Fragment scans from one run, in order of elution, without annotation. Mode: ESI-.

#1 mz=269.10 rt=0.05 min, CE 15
peak 136.9391 I=333, peak 154.9508 I=321
peak 156.8929 I=384, peak 157.9125 I=295
peak 168.8655 I=305, peak 172.8886 I=259
peak 200.8842 I=436, peak 206.8735 I=181
peak 208.8702 I=1000, peak 209.8790 I=626
peak 223.7988 I=192, peak 225.8999 I=513
peak 227.8900 I=336, peak 240.8718 I=243

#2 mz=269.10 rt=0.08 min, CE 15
peak 136.9412 I=369, peak 156.8936 I=1000
peak 162.8356 I=203, peak 172.8695 I=304
peak 190.8789 I=216, peak 191.8661 I=141
peak 192.8727 I=264, peak 200.8815 I=220
peak 206.8771 I=392, peak 208.8671 I=330
peak 208.8754 I=176, peak 209.8733 I=451
peak 226.8819 I=286, peak 227.8889 I=132

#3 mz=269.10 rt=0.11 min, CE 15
peak 84.9414 I=719, peak 117.9491 I=503
peak 125.8743 I=503, peak 156.8925 I=678
peak 172.8884 I=647, peak 189.8493 I=431
peak 191.9159 I=421, peak 206.8588 I=349
peak 208.8659 I=829, peak 208.8716 I=1000
peak 209.8815 I=360, peak 222.8481 I=822
peak 226.8817 I=441, peak 228.9017 I=380

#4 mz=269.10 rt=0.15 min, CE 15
peak 117.0471 I=436, peak 136.9379 I=536
peak 154.9140 I=318, peak 156.8953 I=1000
peak 171.8714 I=636, peak 200.8869 I=766
peak 205.8750 I=300, peak 208.8711 I=400
peak 209.8782 I=542, peak 209.8833 I=850
peak 210.8862 I=491, peak 212.8653 I=318
peak 226.8819 I=942, peak 227.8856 I=519

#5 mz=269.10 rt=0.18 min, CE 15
peak 131.9024 I=324, peak 132.9083 I=441
peak 136.9387 I=1000, peak 162.8336 I=423
peak 200.8848 I=1000, peak 205.8340 I=423
peak 208.8703 I=694, peak 209.8686 I=525
peak 209.8752 I=786, peak 209.8807 I=466
peak 209.8932 I=432, peak 223.8519 I=478
peak 226.8810 I=631, peak 227.8885 I=640

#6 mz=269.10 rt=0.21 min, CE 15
peak 76.9707 I=458, peak 106.9025 I=439
peak 124.9131 I=456, peak 132.0475 I=346
peak 156.8929 I=1000, peak 158.8939 I=561
peak 207.8842 I=393, peak 208.8695 I=551
peak 209.8736 I=393, peak 210.8882 I=346
peak 222.8460 I=374, peak 227.8839 I=368
peak 228.8976 I=738, peak 251.8456 I=505

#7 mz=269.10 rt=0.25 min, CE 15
peak 132.9291 I=205, peak 136.9371 I=375
peak 145.9014 I=466, peak 156.8949 I=495
peak 156.9120 I=198, peak 172.9176 I=318
peak 200.8845 I=254, peak 202.0561 I=339
peak 208.8739 I=601, peak 210.8870 I=607
peak 225.8704 I=247, peak 226.8825 I=438
peak 227.8884 I=1000, peak 253.8514 I=276

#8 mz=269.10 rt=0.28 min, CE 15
peak 132.9062 I=359, peak 136.9407 I=239
peak 156.8957 I=466, peak 160.9145 I=366
peak 172.8871 I=296, peak 180.8489 I=282
peak 190.8809 I=465, peak 208.8717 I=253
peak 209.8652 I=253, peak 219.8656 I=232
peak 226.8824 I=1000, peak 227.8901 I=387
peak 228.9007 I=393, peak 250.8208 I=268

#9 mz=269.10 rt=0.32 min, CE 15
peak 100.9288 I=506, peak 116.9980 I=347
peak 147.8965 I=375, peak 156.8956 I=873
peak 167.9463 I=385, peak 200.8838 I=966
peak 206.8517 I=516, peak 208.8690 I=1000
peak 208.8744 I=503, peak 209.8782 I=498
peak 209.8837 I=578, peak 210.8828 I=468
peak 226.8795 I=816, peak 227.8926 I=516

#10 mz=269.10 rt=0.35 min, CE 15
peak 124.9127 I=379, peak 135.9221 I=785
peak 135.9707 I=487, peak 142.8883 I=253
peak 156.8930 I=621, peak 157.9335 I=686
peak 159.9098 I=334, peak 162.8379 I=217
peak 167.8735 I=271, peak 207.8607 I=208
peak 208.8676 I=473, peak 208.8740 I=294
peak 209.8771 I=1000, peak 238.2460 I=262

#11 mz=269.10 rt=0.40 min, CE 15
peak 99.9291 I=342, peak 133.8936 I=225
peak 136.9361 I=308, peak 183.8746 I=217
peak 191.8689 I=338, peak 200.8775 I=300
peak 205.0871 I=492, peak 205.1355 I=250
peak 208.8719 I=1000, peak 223.8326 I=375
peak 225.8704 I=279, peak 226.8815 I=757
peak 226.8907 I=351, peak 227.8888 I=933

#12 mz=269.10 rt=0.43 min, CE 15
peak 99.9273 I=276, peak 117.0806 I=346
peak 169.8671 I=339, peak 200.8825 I=646
peak 207.8722 I=236, peak 208.8713 I=1000
peak 209.8748 I=842, peak 209.9381 I=394
peak 212.1021 I=307, peak 225.8612 I=260
peak 225.8965 I=378, peak 227.8715 I=244
peak 227.8918 I=252, peak 242.8990 I=291

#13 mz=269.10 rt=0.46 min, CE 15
peak 76.9704 I=118, peak 99.9260 I=94
peak 145.8963 I=177, peak 168.9081 I=188
peak 180.8488 I=145, peak 183.8895 I=117
peak 200.8827 I=231, peak 205.8625 I=192
peak 208.8710 I=1000, peak 209.8767 I=266
peak 222.8618 I=106, peak 225.8308 I=196
peak 226.8769 I=110, peak 234.8484 I=98

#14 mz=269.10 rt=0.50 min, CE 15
peak 132.9102 I=278, peak 143.0504 I=338
peak 156.8940 I=1000, peak 168.9093 I=283
peak 183.8735 I=338, peak 200.8841 I=192
peak 206.8732 I=177, peak 208.8530 I=283
peak 208.8684 I=968, peak 208.8743 I=271
peak 209.8797 I=237, peak 210.8896 I=389
peak 216.8779 I=172, peak 226.8828 I=268

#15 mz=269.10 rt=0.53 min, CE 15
peak 99.9277 I=270, peak 132.9089 I=244
peak 135.9249 I=252, peak 150.8997 I=278
peak 156.8915 I=539, peak 158.8960 I=348
peak 192.8714 I=383, peak 200.8876 I=391
peak 207.8800 I=304, peak 208.8722 I=496
peak 209.8779 I=261, peak 221.8397 I=330
peak 227.8902 I=1000, peak 254.7944 I=261

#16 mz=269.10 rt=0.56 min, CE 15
peak 100.9268 I=276, peak 107.1444 I=260
peak 134.9008 I=496, peak 160.9090 I=236
peak 166.9166 I=236, peak 172.8914 I=577
peak 186.8629 I=317, peak 200.8848 I=569
peak 208.8629 I=310, peak 208.8681 I=479
peak 208.8751 I=260, peak 226.8754 I=390
peak 227.8908 I=1000, peak 235.8445 I=244

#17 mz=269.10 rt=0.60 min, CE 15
peak 148.9031 I=185, peak 150.8972 I=246
peak 150.9195 I=247, peak 156.8943 I=1000
peak 157.8926 I=185, peak 200.8838 I=395
peak 208.8711 I=721, peak 209.8772 I=710
peak 222.8514 I=191, peak 222.8657 I=241
peak 226.8825 I=299, peak 227.8863 I=277
peak 227.8917 I=279, peak 250.8421 I=463

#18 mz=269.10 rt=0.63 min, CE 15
peak 84.9422 I=200, peak 136.9397 I=580
peak 156.8922 I=479, peak 192.8749 I=534
peak 202.8997 I=387, peak 203.8336 I=293
peak 207.8874 I=240, peak 208.8683 I=1000
peak 208.8741 I=265, peak 208.8878 I=260
peak 210.8830 I=374, peak 222.8483 I=253
peak 225.8959 I=287, peak 227.8955 I=532

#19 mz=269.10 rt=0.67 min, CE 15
peak 99.9259 I=272, peak 114.9734 I=272
peak 156.8932 I=1000, peak 172.8865 I=352
peak 189.0708 I=576, peak 191.8669 I=536
peak 200.8861 I=847, peak 208.8678 I=871
peak 208.8746 I=559, peak 209.8715 I=456
peak 216.8590 I=352, peak 226.8769 I=280
peak 232.9820 I=400, peak 250.8419 I=352

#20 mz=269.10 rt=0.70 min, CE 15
peak 113.9124 I=130, peak 136.9418 I=268
peak 156.8920 I=277, peak 157.0846 I=134
peak 200.8820 I=212, peak 207.8615 I=169
peak 208.8691 I=1000, peak 209.8738 I=233
peak 209.8825 I=292, peak 210.8855 I=580
peak 222.8509 I=117, peak 226.8859 I=134
peak 252.8034 I=156, peak 254.8424 I=195

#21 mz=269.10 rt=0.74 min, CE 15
peak 136.8906 I=225, peak 136.9387 I=397
peak 156.8919 I=298, peak 191.8688 I=408
peak 200.8841 I=1000, peak 206.8739 I=234
peak 208.8689 I=908, peak 208.8751 I=618
peak 209.8304 I=265, peak 209.8790 I=589
peak 223.8382 I=219, peak 226.8861 I=275
peak 227.8800 I=271, peak 228.8981 I=238

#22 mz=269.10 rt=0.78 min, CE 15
peak 76.9667 I=686, peak 132.9077 I=725
peak 136.9425 I=613, peak 142.9667 I=390
peak 148.9019 I=767, peak 156.8936 I=1000
peak 156.8978 I=729, peak 158.0671 I=404
peak 162.8967 I=361, peak 168.8712 I=516
peak 175.0024 I=334, peak 226.8769 I=641
peak 227.8889 I=585, peak 250.8648 I=363

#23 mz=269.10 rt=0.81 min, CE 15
peak 78.9631 I=113, peak 136.9365 I=209
peak 137.8797 I=122, peak 149.9023 I=139
peak 156.8944 I=518, peak 178.9108 I=122
peak 179.8383 I=161, peak 200.8852 I=513
peak 202.8821 I=152, peak 203.8661 I=187
peak 208.8695 I=1000, peak 210.8728 I=96
peak 226.8829 I=330, peak 257.9043 I=300

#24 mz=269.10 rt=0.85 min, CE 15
peak 136.9397 I=1000, peak 150.9168 I=351
peak 156.8925 I=916, peak 200.8834 I=318
peak 202.8818 I=305, peak 206.8548 I=190
peak 208.8617 I=320, peak 209.8809 I=664
peak 220.8326 I=267, peak 222.8582 I=214
peak 226.8819 I=710, peak 229.0136 I=328
peak 243.8716 I=321, peak 252.9538 I=198

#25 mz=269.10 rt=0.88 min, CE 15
peak 136.9521 I=459, peak 137.8612 I=247
peak 156.8948 I=978, peak 156.9805 I=286
peak 157.8931 I=444, peak 169.8915 I=263
peak 200.8832 I=707, peak 208.8660 I=654
peak 208.8715 I=227, peak 209.8770 I=1000
peak 224.8850 I=233, peak 227.8892 I=244
peak 227.8951 I=212, peak 251.1720 I=271

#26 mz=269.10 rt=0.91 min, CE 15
peak 125.8764 I=240, peak 148.9033 I=170
peak 152.8920 I=269, peak 156.8955 I=1000
peak 178.9099 I=251, peak 189.1268 I=339
peak 200.8840 I=579, peak 207.8453 I=216
peak 208.8701 I=854, peak 208.8740 I=318
peak 223.8969 I=234, peak 225.8551 I=211
peak 226.8805 I=275, peak 228.8950 I=340

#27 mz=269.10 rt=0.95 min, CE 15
peak 136.9182 I=395, peak 139.0950 I=368
peak 148.9040 I=272, peak 161.8984 I=263
peak 196.8639 I=281, peak 200.8842 I=421
peak 200.8894 I=691, peak 204.8389 I=193
peak 208.8657 I=579, peak 208.8735 I=1000
peak 209.8760 I=570, peak 226.8806 I=311
peak 226.8881 I=452, peak 227.8875 I=605

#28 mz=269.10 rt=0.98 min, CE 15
peak 70.9993 I=562, peak 78.9604 I=199
peak 114.9907 I=1000, peak 125.8971 I=219
peak 126.9762 I=471, peak 131.8995 I=214
peak 137.8943 I=306, peak 156.8919 I=233
peak 158.9803 I=345, peak 200.8826 I=267
peak 208.8654 I=403, peak 212.9221 I=214
peak 213.8588 I=204, peak 228.8947 I=267

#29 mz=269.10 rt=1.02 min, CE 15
peak 71.0004 I=299, peak 110.9817 I=25
peak 113.0098 I=34, peak 114.9903 I=1000
peak 129.1649 I=26, peak 154.9657 I=31
peak 158.9819 I=499, peak 162.9163 I=25
peak 164.9462 I=23, peak 176.8957 I=29
peak 180.8988 I=22, peak 207.9196 I=32
peak 208.8707 I=24, peak 227.8919 I=29

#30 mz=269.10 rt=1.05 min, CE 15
peak 71.0008 I=456, peak 111.9910 I=46
peak 114.9904 I=1000, peak 130.9869 I=93
peak 131.0586 I=34, peak 131.9021 I=38
peak 154.9713 I=61, peak 156.8943 I=127
peak 157.0010 I=37, peak 158.9821 I=400
peak 162.9347 I=36, peak 178.9166 I=60
peak 192.8760 I=46, peak 216.9792 I=40

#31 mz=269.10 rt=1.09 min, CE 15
peak 63.9175 I=213, peak 72.9715 I=187
peak 74.8915 I=187, peak 88.9894 I=493
peak 99.9190 I=212, peak 113.9230 I=413
peak 156.8934 I=1000, peak 172.0099 I=400
peak 196.8842 I=387, peak 210.7584 I=573
peak 252.7921 I=213

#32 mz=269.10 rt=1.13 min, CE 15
peak 86.9183 I=293, peak 88.9876 I=862
peak 89.0039 I=379, peak 89.9397 I=276
peak 136.8754 I=310, peak 147.0921 I=259
peak 185.9460 I=276, peak 194.1481 I=259
peak 208.8677 I=1000, peak 211.9225 I=259
peak 226.8707 I=276

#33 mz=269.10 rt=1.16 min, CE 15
peak 156.8925 I=218, peak 158.9101 I=315
peak 196.9150 I=194, peak 206.8724 I=268
peak 207.8825 I=225, peak 208.8624 I=1000
peak 208.8698 I=897, peak 221.8714 I=220
peak 223.9852 I=212, peak 224.8855 I=203
peak 228.8907 I=491, peak 229.9911 I=203
peak 238.2899 I=203, peak 253.0892 I=203

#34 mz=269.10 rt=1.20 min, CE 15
peak 136.9337 I=162, peak 136.9382 I=127
peak 148.8997 I=92, peak 149.0593 I=92
peak 181.0635 I=101, peak 206.8667 I=173
peak 207.8609 I=153, peak 208.8669 I=1000
peak 225.8674 I=112, peak 226.8777 I=429
peak 228.8886 I=97, peak 231.8382 I=89
peak 250.8387 I=91, peak 252.8646 I=198

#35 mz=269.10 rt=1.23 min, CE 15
peak 134.9015 I=369, peak 136.9340 I=806
peak 156.8911 I=1000, peak 181.0783 I=403
peak 182.9735 I=383, peak 206.8687 I=584
peak 208.8621 I=561, peak 208.8674 I=930
peak 209.8728 I=517, peak 210.8817 I=315
peak 226.8733 I=459, peak 227.8960 I=316
peak 234.9071 I=316, peak 238.0576 I=483

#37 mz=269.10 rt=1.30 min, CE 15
peak 111.0431 I=703, peak 131.0482 I=431
peak 135.0300 I=395, peak 148.0774 I=390
peak 158.0566 I=359, peak 173.0817 I=313
peak 181.0762 I=354, peak 207.8676 I=374
peak 208.8640 I=680, peak 209.8748 I=1000
peak 225.1046 I=438, peak 226.8775 I=405
peak 227.8847 I=302, peak 228.8918 I=349

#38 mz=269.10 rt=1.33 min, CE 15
peak 69.0344 I=847, peak 105.9350 I=468
peak 111.0443 I=1000, peak 136.8774 I=448
peak 148.0765 I=966, peak 156.9061 I=548
peak 160.9683 I=488, peak 162.9443 I=558
peak 207.8547 I=618, peak 209.1087 I=667
peak 211.0745 I=657, peak 214.0620 I=627
peak 221.0564 I=438, peak 226.8752 I=900

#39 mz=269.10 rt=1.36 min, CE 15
peak 100.9351 I=360, peak 120.0736 I=520
peak 140.9879 I=416, peak 156.8882 I=376
peak 166.8653 I=728, peak 174.0649 I=384
peak 181.0774 I=1000, peak 194.9040 I=392
peak 208.8653 I=938, peak 211.0860 I=448
peak 224.8817 I=488, peak 225.1023 I=480
peak 227.8840 I=488, peak 233.8260 I=528

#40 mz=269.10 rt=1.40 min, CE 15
peak 99.9259 I=256, peak 111.0469 I=482
peak 154.8981 I=390, peak 156.8893 I=1000
peak 166.8663 I=604, peak 167.8743 I=232
peak 171.1607 I=408, peak 184.8742 I=232
peak 185.0694 I=402, peak 190.9106 I=390
peak 191.8619 I=250, peak 208.8672 I=433
peak 216.8698 I=238, peak 226.1020 I=250

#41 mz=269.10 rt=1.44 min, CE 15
peak 94.9230 I=350, peak 146.8679 I=308
peak 154.9144 I=343, peak 162.8318 I=294
peak 166.8634 I=783, peak 167.8715 I=392
peak 183.0093 I=315, peak 187.8795 I=413
peak 198.8921 I=413, peak 203.8329 I=1000
peak 207.0945 I=301, peak 223.8397 I=364
peak 233.8627 I=294, peak 250.8410 I=336

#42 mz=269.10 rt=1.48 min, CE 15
peak 94.9247 I=331, peak 126.9039 I=461
peak 138.0198 I=354, peak 146.8662 I=308
peak 148.8631 I=308, peak 154.9024 I=323
peak 166.8660 I=1000, peak 168.9064 I=485
peak 169.8609 I=392, peak 203.8333 I=300
peak 207.8303 I=438, peak 216.8737 I=546
peak 218.8691 I=415, peak 233.8193 I=323

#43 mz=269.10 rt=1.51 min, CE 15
peak 107.0136 I=455, peak 125.8726 I=626
peak 138.9280 I=1000, peak 141.8665 I=384
peak 156.8890 I=444, peak 166.8661 I=565
peak 168.8597 I=828, peak 168.8691 I=455
peak 170.8574 I=384, peak 187.8566 I=485
peak 206.8486 I=606, peak 209.8733 I=394
peak 216.8723 I=616, peak 232.8849 I=384

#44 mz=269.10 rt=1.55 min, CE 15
peak 110.9108 I=392, peak 112.9066 I=406
peak 124.9100 I=554, peak 125.8702 I=527
peak 139.8972 I=406, peak 156.8876 I=676
peak 205.8295 I=622, peak 206.8873 I=554
peak 208.8643 I=1000, peak 209.8641 I=446
peak 221.8420 I=500, peak 226.8451 I=473
peak 227.8839 I=378, peak 233.8609 I=446

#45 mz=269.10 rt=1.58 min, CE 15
peak 119.9246 I=337, peak 132.9086 I=315
peak 157.8888 I=1000, peak 162.8410 I=424
peak 166.8679 I=318, peak 202.8852 I=489
peak 203.8286 I=511, peak 204.9651 I=359
peak 209.1859 I=478, peak 216.8739 I=391
peak 223.8394 I=304, peak 226.8762 I=489
peak 227.8717 I=435, peak 227.8858 I=402

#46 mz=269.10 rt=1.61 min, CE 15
peak 148.8998 I=648, peak 156.8904 I=1000
peak 162.8345 I=444, peak 162.8932 I=370
peak 167.8645 I=593, peak 172.8837 I=343
peak 180.9331 I=361, peak 183.8691 I=593
peak 210.8830 I=639, peak 222.8462 I=320
peak 225.8556 I=621, peak 227.0735 I=352
peak 228.8900 I=667, peak 234.8845 I=324

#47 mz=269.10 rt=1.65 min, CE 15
peak 126.9020 I=727, peak 126.9064 I=817
peak 149.9077 I=895, peak 150.8865 I=1000
peak 156.8916 I=878, peak 165.8732 I=720
peak 167.9128 I=912, peak 171.9237 I=562
peak 200.8875 I=737, peak 208.8619 I=687
peak 208.8683 I=682, peak 216.8566 I=614
peak 227.8847 I=614, peak 250.7992 I=562

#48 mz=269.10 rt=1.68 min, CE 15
peak 76.0279 I=188, peak 117.0667 I=205
peak 123.9591 I=271, peak 126.9049 I=1000
peak 156.8910 I=869, peak 164.8661 I=277
peak 166.0119 I=199, peak 200.8559 I=238
peak 208.8677 I=249, peak 209.0634 I=183
peak 226.8785 I=349, peak 227.8845 I=243
peak 234.8840 I=431, peak 257.0385 I=243

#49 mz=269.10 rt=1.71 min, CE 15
peak 126.9042 I=1000, peak 146.9374 I=342
peak 154.9468 I=315, peak 156.8895 I=557
peak 166.8612 I=262, peak 166.9102 I=315
peak 186.0572 I=262, peak 187.8455 I=403
peak 191.8617 I=322, peak 201.8939 I=302
peak 209.8718 I=535, peak 219.1366 I=262
peak 226.8732 I=594, peak 251.8713 I=269

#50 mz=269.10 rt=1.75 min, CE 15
peak 126.9018 I=831, peak 147.8912 I=480
peak 156.8937 I=714, peak 162.8325 I=403
peak 166.9053 I=468, peak 194.9075 I=493
peak 204.8252 I=455, peak 204.8618 I=428
peak 208.8625 I=573, peak 208.8701 I=440
peak 209.8757 I=501, peak 221.8469 I=403
peak 227.8865 I=1000, peak 228.8918 I=393

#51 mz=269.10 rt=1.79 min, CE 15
peak 61.9751 I=165, peak 136.9359 I=230
peak 156.8895 I=117, peak 157.8922 I=103
peak 172.8871 I=110, peak 175.9175 I=103
peak 195.8641 I=123, peak 200.8805 I=144
peak 202.8670 I=106, peak 208.8665 I=240
peak 209.8680 I=148, peak 209.8754 I=1000
peak 214.8727 I=120, peak 252.0139 I=99

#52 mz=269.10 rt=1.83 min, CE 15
peak 94.9788 I=415, peak 99.9249 I=297
peak 106.9934 I=263, peak 112.0393 I=280
peak 152.8792 I=449, peak 156.8917 I=636
peak 180.8773 I=432, peak 204.8751 I=331
peak 206.8862 I=348, peak 208.8683 I=822
peak 209.8732 I=1000, peak 210.8848 I=415
peak 225.9126 I=263, peak 227.8874 I=373

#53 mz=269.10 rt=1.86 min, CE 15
peak 76.9697 I=330, peak 151.9237 I=253
peak 156.8900 I=399, peak 156.9807 I=670
peak 158.8869 I=319, peak 183.8659 I=406
peak 192.8714 I=374, peak 200.8767 I=871
peak 200.9695 I=615, peak 208.8688 I=449
peak 209.8736 I=813, peak 210.8810 I=1000
peak 216.8762 I=330, peak 225.8455 I=231

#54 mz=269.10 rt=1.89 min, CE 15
peak 134.0276 I=414, peak 136.9386 I=193
peak 154.9666 I=160, peak 156.8878 I=696
peak 156.9801 I=193, peak 157.8902 I=182
peak 200.8820 I=641, peak 208.8664 I=1000
peak 209.8755 I=514, peak 225.8698 I=160
peak 226.8750 I=514, peak 226.9134 I=199
peak 228.1095 I=315, peak 253.8159 I=343

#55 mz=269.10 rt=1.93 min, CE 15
peak 101.9396 I=326, peak 129.9363 I=402
peak 136.9356 I=651, peak 139.8884 I=356
peak 142.9126 I=394, peak 156.8866 I=528
peak 156.8933 I=401, peak 184.8757 I=417
peak 200.8810 I=1000, peak 201.8813 I=508
peak 208.8636 I=879, peak 212.0920 I=280
peak 226.8766 I=649, peak 234.8869 I=402

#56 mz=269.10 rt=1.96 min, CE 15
peak 78.9590 I=287, peak 147.8934 I=344
peak 156.8877 I=484, peak 160.8883 I=328
peak 161.9517 I=271, peak 192.8686 I=320
peak 200.8775 I=394, peak 203.8308 I=279
peak 208.8656 I=385, peak 212.9156 I=385
peak 224.8976 I=254, peak 225.8294 I=320
peak 226.8758 I=1000, peak 230.0374 I=385

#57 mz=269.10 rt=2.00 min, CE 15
peak 110.9799 I=167, peak 128.9495 I=157
peak 136.9352 I=334, peak 140.9011 I=142
peak 145.8957 I=135, peak 156.8904 I=1000
peak 206.8714 I=182, peak 208.8654 I=381
peak 209.8704 I=217, peak 226.8754 I=474
peak 226.8819 I=409, peak 228.8885 I=278
peak 250.8145 I=149, peak 252.9456 I=149

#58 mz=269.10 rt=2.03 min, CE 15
peak 99.9273 I=151, peak 110.9765 I=283
peak 145.0657 I=382, peak 156.8883 I=321
peak 156.9805 I=1000, peak 157.8907 I=179
peak 172.8826 I=193, peak 172.8890 I=151
peak 172.9746 I=198, peak 207.8681 I=170
peak 208.8668 I=260, peak 226.8773 I=557
peak 228.8951 I=255, peak 232.8548 I=160

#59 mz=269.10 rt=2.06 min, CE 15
peak 154.9650 I=177, peak 156.8897 I=201
peak 172.9769 I=187, peak 181.8791 I=187
peak 200.8804 I=335, peak 200.9712 I=1000
peak 204.8578 I=172, peak 206.8734 I=464
peak 207.8560 I=187, peak 208.8663 I=583
peak 209.8750 I=531, peak 216.8721 I=148
peak 226.8735 I=278, peak 239.1623 I=335

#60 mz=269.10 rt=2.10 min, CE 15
peak 84.9410 I=331, peak 147.8894 I=331
peak 151.9158 I=339, peak 156.8874 I=282
peak 156.9789 I=725, peak 166.9108 I=378
peak 198.9097 I=417, peak 200.8814 I=1000
peak 200.9959 I=346, peak 203.0137 I=228
peak 207.8521 I=409, peak 208.8664 I=470
peak 226.8729 I=300, peak 226.8778 I=245

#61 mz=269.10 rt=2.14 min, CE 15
peak 76.9687 I=529, peak 120.0587 I=603
peak 124.9076 I=323, peak 131.8974 I=272
peak 136.9388 I=353, peak 148.9014 I=302
peak 150.9140 I=338, peak 151.8876 I=257
peak 156.9797 I=250, peak 194.8953 I=302
peak 208.8642 I=1000, peak 224.8793 I=235
peak 227.8839 I=382, peak 234.8846 I=250

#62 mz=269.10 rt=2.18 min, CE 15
peak 149.9099 I=532, peak 156.8932 I=729
peak 159.8937 I=635, peak 171.0248 I=635
peak 176.8804 I=793, peak 200.8855 I=949
peak 205.8295 I=619, peak 206.8494 I=905
peak 206.8727 I=540, peak 207.8565 I=540
peak 208.8549 I=669, peak 210.8816 I=825
peak 226.8765 I=1000, peak 228.0666 I=587

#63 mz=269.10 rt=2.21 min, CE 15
peak 78.9567 I=409, peak 118.9396 I=441
peak 132.8948 I=409, peak 136.8768 I=290
peak 146.0621 I=387, peak 153.9371 I=419
peak 156.9763 I=323, peak 163.8432 I=321
peak 164.8299 I=505, peak 200.8775 I=1000
peak 202.0736 I=860, peak 202.8767 I=484
peak 208.9274 I=323, peak 226.8781 I=968

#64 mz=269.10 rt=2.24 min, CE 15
peak 110.8962 I=157, peak 136.9361 I=335
peak 151.8793 I=344, peak 156.8931 I=625
peak 160.9602 I=271, peak 165.9036 I=143
peak 172.8849 I=266, peak 191.8644 I=172
peak 201.8783 I=182, peak 208.8650 I=1000
peak 209.8746 I=472, peak 210.8826 I=246
peak 217.8171 I=148, peak 228.8958 I=354

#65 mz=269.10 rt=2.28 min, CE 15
peak 96.9648 I=137, peak 132.9323 I=279
peak 138.8919 I=146, peak 156.8690 I=133
peak 156.8843 I=149, peak 156.8901 I=1000
peak 159.8911 I=137, peak 192.8673 I=146
peak 200.8777 I=197, peak 204.8574 I=247
peak 208.8250 I=187, peak 208.8662 I=370
peak 209.8720 I=439, peak 226.8788 I=646

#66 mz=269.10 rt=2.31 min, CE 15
peak 136.9362 I=354, peak 156.8874 I=550
peak 156.8941 I=318, peak 157.8917 I=1000
peak 166.8869 I=293, peak 176.9152 I=474
peak 200.8806 I=517, peak 208.8659 I=793
peak 209.8731 I=707, peak 210.8825 I=328
peak 218.8912 I=293, peak 223.8299 I=431
peak 226.8748 I=580, peak 227.8864 I=785

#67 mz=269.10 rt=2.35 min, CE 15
peak 121.0481 I=135, peak 136.9153 I=148
peak 150.9072 I=148, peak 156.8869 I=151
peak 156.8930 I=713, peak 156.9091 I=283
peak 159.9465 I=156, peak 177.0404 I=270
peak 181.8308 I=161, peak 194.9075 I=178
peak 200.8771 I=443, peak 208.8652 I=1000
peak 209.8271 I=291, peak 209.8777 I=509

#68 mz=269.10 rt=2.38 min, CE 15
peak 100.9337 I=417, peak 136.9361 I=325
peak 138.9461 I=359, peak 140.9685 I=333
peak 150.9099 I=292, peak 156.8898 I=650
peak 162.8985 I=325, peak 172.8853 I=317
peak 200.8795 I=342, peak 202.9127 I=342
peak 208.8620 I=409, peak 226.8786 I=1000
peak 226.9049 I=362, peak 250.8144 I=283

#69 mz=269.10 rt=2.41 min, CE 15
peak 137.9304 I=278, peak 150.0143 I=310
peak 154.9214 I=285, peak 156.8898 I=251
peak 156.8947 I=527, peak 200.8800 I=1000
peak 201.8811 I=384, peak 201.8884 I=536
peak 208.8659 I=587, peak 209.8765 I=373
peak 210.8832 I=635, peak 211.0530 I=310
peak 218.8645 I=341, peak 226.8753 I=778

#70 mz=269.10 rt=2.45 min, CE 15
peak 131.0640 I=458, peak 156.8898 I=557
peak 160.0011 I=295, peak 161.8987 I=344
peak 200.8769 I=299, peak 200.8824 I=381
peak 206.8689 I=434, peak 208.8642 I=1000
peak 209.8735 I=745, peak 222.8929 I=336
peak 224.8795 I=287, peak 225.8691 I=270
peak 226.8801 I=311, peak 228.8922 I=541

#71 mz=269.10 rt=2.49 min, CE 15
peak 130.0012 I=173, peak 133.8962 I=127
peak 136.9357 I=333, peak 147.8919 I=174
peak 156.8901 I=399, peak 166.8702 I=267
peak 191.8630 I=188, peak 208.8671 I=1000
peak 210.8846 I=174, peak 216.8695 I=291
peak 223.9051 I=216, peak 227.8819 I=150
peak 227.8917 I=347, peak 229.9685 I=150

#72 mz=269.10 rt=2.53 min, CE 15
peak 156.8901 I=531, peak 156.8946 I=349
peak 156.9105 I=232, peak 191.8701 I=290
peak 200.8856 I=261, peak 208.8623 I=379
peak 208.8661 I=1000, peak 209.8696 I=355
peak 210.8790 I=275, peak 222.9196 I=319
peak 224.9367 I=341, peak 226.8796 I=239
peak 227.0457 I=254, peak 228.8839 I=413

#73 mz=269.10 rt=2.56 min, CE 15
peak 70.9985 I=427, peak 108.9968 I=436
peak 136.9333 I=418, peak 156.8903 I=1000
peak 161.8904 I=427, peak 172.8838 I=636
peak 200.8800 I=464, peak 201.8818 I=455
peak 207.8325 I=354, peak 208.8676 I=945
peak 209.8725 I=515, peak 209.8796 I=393
peak 210.9673 I=373, peak 227.8833 I=897

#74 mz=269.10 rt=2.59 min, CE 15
peak 84.9419 I=186, peak 116.9254 I=115
peak 150.9099 I=261, peak 156.8898 I=1000
peak 174.0700 I=447, peak 178.8923 I=119
peak 181.0749 I=168, peak 192.8723 I=190
peak 199.0828 I=146, peak 200.8820 I=155
peak 208.8649 I=231, peak 208.8708 I=291
peak 222.8433 I=133, peak 227.8822 I=146

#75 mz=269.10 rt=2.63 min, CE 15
peak 106.0410 I=251, peak 124.9915 I=274
peak 156.8914 I=752, peak 200.8795 I=216
peak 203.8248 I=251, peak 208.8617 I=431
peak 208.8678 I=1000, peak 215.0816 I=227
peak 222.8445 I=233, peak 223.8396 I=233
peak 225.8255 I=227, peak 226.8777 I=449
peak 228.8961 I=349, peak 253.0607 I=286

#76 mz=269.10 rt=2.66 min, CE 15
peak 75.9447 I=434, peak 132.9262 I=301
peak 135.9281 I=273, peak 155.8917 I=475
peak 156.8916 I=333, peak 166.9074 I=333
peak 200.8833 I=304, peak 206.8694 I=545
peak 207.8841 I=283, peak 208.8682 I=1000
peak 226.8753 I=303, peak 228.8910 I=778
peak 229.0688 I=303, peak 241.0480 I=313

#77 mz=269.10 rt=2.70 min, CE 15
peak 132.0541 I=521, peak 132.9035 I=500
peak 134.9564 I=385, peak 156.8907 I=1000
peak 157.8929 I=427, peak 159.0186 I=396
peak 173.8870 I=438, peak 200.8788 I=708
peak 203.8297 I=408, peak 203.8586 I=490
peak 208.8654 I=604, peak 209.8721 I=615
peak 225.8666 I=469, peak 227.8853 I=615

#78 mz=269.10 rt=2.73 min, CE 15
peak 99.9255 I=230, peak 100.9270 I=390
peak 125.8965 I=268, peak 136.9342 I=352
peak 166.9074 I=275, peak 174.0659 I=620
peak 184.0427 I=344, peak 184.9507 I=260
peak 200.8787 I=1000, peak 206.8830 I=252
peak 227.8839 I=482, peak 235.8842 I=321
peak 241.0983 I=543, peak 250.8130 I=314

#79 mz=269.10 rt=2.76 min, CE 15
peak 108.1062 I=257, peak 134.8689 I=151
peak 136.9362 I=158, peak 137.8596 I=197
peak 156.8884 I=168, peak 156.8947 I=352
peak 168.8605 I=151, peak 188.0597 I=178
peak 192.8382 I=151, peak 200.8801 I=704
peak 206.8685 I=296, peak 208.8650 I=1000
peak 209.8766 I=658, peak 226.8724 I=500

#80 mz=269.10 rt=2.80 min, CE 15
peak 124.9079 I=224, peak 156.8900 I=372
peak 156.8940 I=314, peak 178.9033 I=208
peak 182.9285 I=164, peak 200.8791 I=486
peak 200.8873 I=200, peak 208.8663 I=1000
peak 208.8844 I=153, peak 209.8701 I=158
peak 209.8807 I=328, peak 221.8720 I=202
peak 223.0489 I=169, peak 227.9134 I=164

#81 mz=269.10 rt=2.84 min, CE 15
peak 138.9009 I=325, peak 149.9071 I=357
peak 156.8900 I=1000, peak 156.8937 I=730
peak 158.0497 I=422, peak 160.8810 I=325
peak 172.8832 I=360, peak 174.0665 I=368
peak 208.8672 I=455, peak 209.8762 I=466
peak 210.8828 I=346, peak 216.8692 I=379
peak 229.2419 I=314, peak 253.0326 I=303

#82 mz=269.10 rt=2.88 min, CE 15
peak 76.8936 I=447, peak 131.9166 I=301
peak 136.9308 I=416, peak 141.9849 I=347
peak 156.8905 I=447, peak 169.0386 I=316
peak 200.8813 I=1000, peak 200.8883 I=356
peak 208.8615 I=396, peak 208.8664 I=429
peak 209.8736 I=555, peak 224.8436 I=351
peak 225.8814 I=727, peak 226.8769 I=424

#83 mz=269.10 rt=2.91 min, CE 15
peak 149.8999 I=178, peak 156.8902 I=1000
peak 157.8876 I=179, peak 168.8616 I=162
peak 174.0634 I=319, peak 201.8868 I=220
peak 207.8557 I=167, peak 209.8759 I=377
peak 223.8329 I=194, peak 226.8761 I=487
peak 227.8832 I=283, peak 228.8335 I=215
peak 243.8676 I=157, peak 250.8365 I=304

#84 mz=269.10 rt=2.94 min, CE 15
peak 140.9666 I=279, peak 156.8923 I=387
peak 160.8792 I=315, peak 174.0656 I=351
peak 200.8805 I=775, peak 208.8635 I=288
peak 209.8793 I=268, peak 214.0743 I=288
peak 222.8610 I=288, peak 224.8832 I=419
peak 226.1051 I=261, peak 226.8745 I=1000
peak 233.8260 I=324, peak 244.1162 I=387

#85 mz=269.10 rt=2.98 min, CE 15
peak 136.9369 I=785, peak 156.8887 I=573
peak 168.8648 I=403, peak 172.8838 I=838
peak 181.0783 I=414, peak 181.8957 I=393
peak 189.9681 I=467, peak 199.0541 I=361
peak 200.8770 I=666, peak 200.8821 I=1000
peak 208.8652 I=965, peak 209.8697 I=955
peak 227.8860 I=902, peak 251.8451 I=562

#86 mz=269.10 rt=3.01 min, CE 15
peak 63.9173 I=118, peak 147.9125 I=205
peak 148.9015 I=346, peak 150.9124 I=123
peak 151.9219 I=114, peak 156.8917 I=1000
peak 192.8709 I=118, peak 200.8798 I=128
peak 208.8657 I=191, peak 209.0660 I=214
peak 210.8753 I=247, peak 225.9342 I=251
peak 226.8776 I=123, peak 227.8865 I=433

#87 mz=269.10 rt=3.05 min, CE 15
peak 121.9868 I=320, peak 126.9032 I=340
peak 150.8974 I=408, peak 156.8915 I=701
peak 161.8907 I=313, peak 166.0984 I=292
peak 172.0497 I=265, peak 200.8792 I=286
peak 208.8667 I=1000, peak 209.8768 I=401
peak 210.0789 I=265, peak 224.8575 I=333
peak 226.8808 I=442, peak 243.0716 I=361

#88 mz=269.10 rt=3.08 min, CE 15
peak 123.0434 I=512, peak 132.9259 I=283
peak 141.0202 I=347, peak 156.8868 I=445
peak 156.8920 I=1000, peak 201.8805 I=283
peak 207.8580 I=393, peak 208.8672 I=992
peak 209.8742 I=881, peak 214.8803 I=338
peak 215.0516 I=384, peak 215.8756 I=375
peak 222.8824 I=265, peak 226.8763 I=540

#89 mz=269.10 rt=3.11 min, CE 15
peak 76.0176 I=475, peak 114.9337 I=337
peak 132.9266 I=337, peak 136.9324 I=525
peak 147.8887 I=850, peak 156.8899 I=1000
peak 162.8340 I=650, peak 201.8826 I=337
peak 208.8640 I=475, peak 222.8560 I=363
peak 225.0292 I=488, peak 226.8717 I=375
peak 227.8866 I=716, peak 235.8839 I=363

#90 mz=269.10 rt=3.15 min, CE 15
peak 99.9246 I=406, peak 150.8920 I=354
peak 156.8920 I=1000, peak 164.0349 I=635
peak 172.8829 I=394, peak 174.0539 I=479
peak 196.0748 I=719, peak 208.8644 I=448
peak 208.8700 I=416, peak 224.8815 I=396
peak 226.8785 I=457, peak 226.8965 I=365
peak 233.8792 I=375, peak 241.8815 I=417

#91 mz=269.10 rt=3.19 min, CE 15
peak 156.8891 I=1000, peak 157.8889 I=385
peak 157.9096 I=257, peak 165.0680 I=220
peak 168.8871 I=293, peak 190.0019 I=266
peak 191.8658 I=697, peak 200.8776 I=486
peak 206.8658 I=725, peak 208.8628 I=890
peak 209.8770 I=761, peak 221.8421 I=239
peak 222.8496 I=321, peak 227.8828 I=229

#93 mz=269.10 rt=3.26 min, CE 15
peak 129.0403 I=584, peak 152.9303 I=342
peak 156.8920 I=539, peak 157.8891 I=674
peak 171.0555 I=368, peak 186.8788 I=351
peak 191.8600 I=314, peak 192.8737 I=297
peak 200.8765 I=299, peak 200.8816 I=844
peak 200.8882 I=323, peak 208.8637 I=1000
peak 209.8713 I=592, peak 226.8731 I=683

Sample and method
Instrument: Waters SYNAPT G2-S
